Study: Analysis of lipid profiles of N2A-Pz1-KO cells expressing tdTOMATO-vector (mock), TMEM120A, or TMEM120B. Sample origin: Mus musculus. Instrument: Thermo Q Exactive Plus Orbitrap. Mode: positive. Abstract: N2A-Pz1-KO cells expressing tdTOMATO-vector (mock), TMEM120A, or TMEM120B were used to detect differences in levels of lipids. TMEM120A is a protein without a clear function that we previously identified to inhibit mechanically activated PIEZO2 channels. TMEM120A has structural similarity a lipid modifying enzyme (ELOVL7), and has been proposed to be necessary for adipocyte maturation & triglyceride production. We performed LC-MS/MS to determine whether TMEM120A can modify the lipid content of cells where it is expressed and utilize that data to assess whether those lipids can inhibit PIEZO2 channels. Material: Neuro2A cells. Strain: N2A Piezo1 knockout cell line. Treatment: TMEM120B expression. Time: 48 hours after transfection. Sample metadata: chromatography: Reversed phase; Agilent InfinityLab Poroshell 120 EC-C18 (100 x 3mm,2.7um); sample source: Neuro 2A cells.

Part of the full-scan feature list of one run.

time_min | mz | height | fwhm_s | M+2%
14.97 | 623.6552 | 1.7e5 | 11 | -
14.97 | 535.5637 | 1.6e5 | 10 | -
14.97 | 662.6434 | 1.4e5 | 14 | -
14.97 | 1101.1705 | 1.1e5 | 5 | -
14.97 | 669.6100 | 8.3e4 | 4 | -
14.98 | 587.5844 | 4.9e5 | 11 | -
14.98 | 854.6588 | 2.0e5 | 20 | -
14.98 | 673.6287 | 1.7e5 | 11 | -
14.98 | 906.7508 | 1.2e5 | 16 | -
14.98 | 716.6177 | 6.8e4 | 6 | -
14.98 | 693.7219 | 1.5e5 | 9 | -
14.98 | 626.5977 | 1.4e5 | 7 | -
14.99 | 737.7482 | 4.5e5 | 12 | -
14.99 | 534.5603 | 3.5e5 | 12 | -
14.99 | 658.6345 | 2.8e5 | 10 | -
14.99 | 1132.2038 | 1.4e5 | 7 | -
14.99 | 880.6774 | 1.4e5 | 12 | -
14.99 | 768.6699 | 9.0e4 | 7 | -
14.99 | 550.6279 | 8.9e4 | 8 | -
14.99 | 796.6648 | 8.6e4 | 11 | -
15.00 | 692.6178 | 5.9e5 | 14 | -
15.00 | 672.6253 | 3.7e5 | 10 | -
15.00 | 588.5877 | 2.1e5 | 10 | -
15.00 | 680.6176 | 2.0e5 | 11 | -
15.00 | 621.9731 | 1.7e5 | 436 | -
15.00 | 595.5652 | 1.4e5 | 10 | -
15.00 | 388.3414 | 1.4e5 | 135 | -
15.00 | 932.7661 | 1.0e5 | 16 | -
15.00 | 815.6711 | 9.6e4 | 6 | -
15.01 | 635.5576 | 2.6e5 | 11 | -
15.01 | 843.7300 | 2.2e5 | 13 | -
15.01 | 679.7060 | 1.2e5 | 10 | -
15.02 | 612.5915 | 3.2e5 | 12 | -
15.02 | 608.5688 | 3.0e5 | 20 | -
15.02 | 568.6123 | 1.7e5 | 10 | -
15.02 | 675.6105 | 1.6e5 | 15 | -
15.02 | 695.7012 | 1.1e5 | 11 | -
15.03 | 831.6665 | 6.2e5 | 13 | -
15.03 | 728.6755 | 2.4e5 | 12 | -
15.03 | 613.5757 | 2.4e5 | 9 | -
